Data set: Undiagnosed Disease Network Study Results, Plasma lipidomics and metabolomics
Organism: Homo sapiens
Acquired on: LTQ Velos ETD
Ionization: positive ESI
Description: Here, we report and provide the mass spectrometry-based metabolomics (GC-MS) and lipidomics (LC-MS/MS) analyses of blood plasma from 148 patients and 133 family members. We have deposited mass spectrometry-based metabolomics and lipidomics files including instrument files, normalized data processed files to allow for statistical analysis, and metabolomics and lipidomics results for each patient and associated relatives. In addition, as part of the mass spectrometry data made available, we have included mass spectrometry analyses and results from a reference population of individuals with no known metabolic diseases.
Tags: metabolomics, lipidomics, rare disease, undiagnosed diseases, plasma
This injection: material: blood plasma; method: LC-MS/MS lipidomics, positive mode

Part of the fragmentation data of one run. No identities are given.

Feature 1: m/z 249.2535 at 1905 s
231.1578 : 12
203.2562 : 2
132.1434 : 100
118.1087 : 31

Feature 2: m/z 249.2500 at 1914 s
231.1596 : 12
189.1515 : 3
132.1392 : 100
118.1369 : 30

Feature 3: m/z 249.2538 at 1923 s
231.0938 : 10
203.0762 : 2
189.1484 : 2
132.1222 : 100
118.1189 : 28

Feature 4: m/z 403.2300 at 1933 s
386.2846 : 6
385.3164 : 23
384.2794 : 8
367.2757 : 4
361.1955 : 5
359.2236 : 2
357.3440 : 2
345.2572 : 3
343.1912 : 6
329.1318 : 45
327.1838 : 2
315.2295 : 2
313.3177 : 3
311.3631 : 2
284.2829 : 36
283.2639 : 100
255.0757 : 3

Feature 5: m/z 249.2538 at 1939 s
231.1159 : 10
189.1441 : 2
132.1217 : 100
118.1499 : 28

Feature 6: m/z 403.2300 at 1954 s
386.2124 : 5
385.2725 : 20
384.3322 : 6
367.3241 : 2
361.2852 : 4
357.2989 : 3
345.1642 : 2
343.1247 : 8
329.1716 : 36
284.2672 : 29
283.2861 : 100
273.1228 : 3
255.2268 : 2

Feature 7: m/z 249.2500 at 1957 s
231.1761 : 11
207.1545 : 2
189.0511 : 3
132.1385 : 100
118.1271 : 29

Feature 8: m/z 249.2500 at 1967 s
231.1252 : 11
207.1402 : 2
203.2017 : 2
189.1064 : 3
132.1391 : 100
118.1500 : 28

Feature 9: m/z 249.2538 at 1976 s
231.1498 : 10
189.1026 : 2
132.0997 : 100
118.1255 : 32

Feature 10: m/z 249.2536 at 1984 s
231.1683 : 10
189.1050 : 2
132.1478 : 100
118.1430 : 29

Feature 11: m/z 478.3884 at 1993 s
478.3858 : 100
461.3288 : 50
460.3577 : 42
459.4951 : 9
443.2986 : 8
442.5150 : 7
436.3445 : 4
435.2680 : 6
434.2525 : 6
433.3163 : 4
432.1964 : 4
421.2919 : 7
420.4399 : 10
419.2184 : 12
418.2953 : 14
417.3799 : 8
415.3475 : 5
404.3181 : 4
397.1422 : 4
393.1713 : 9
391.2958 : 5
379.2892 : 4

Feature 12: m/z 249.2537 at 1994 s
231.1704 : 11
203.1565 : 3
189.0681 : 3
132.1052 : 100
118.1282 : 29
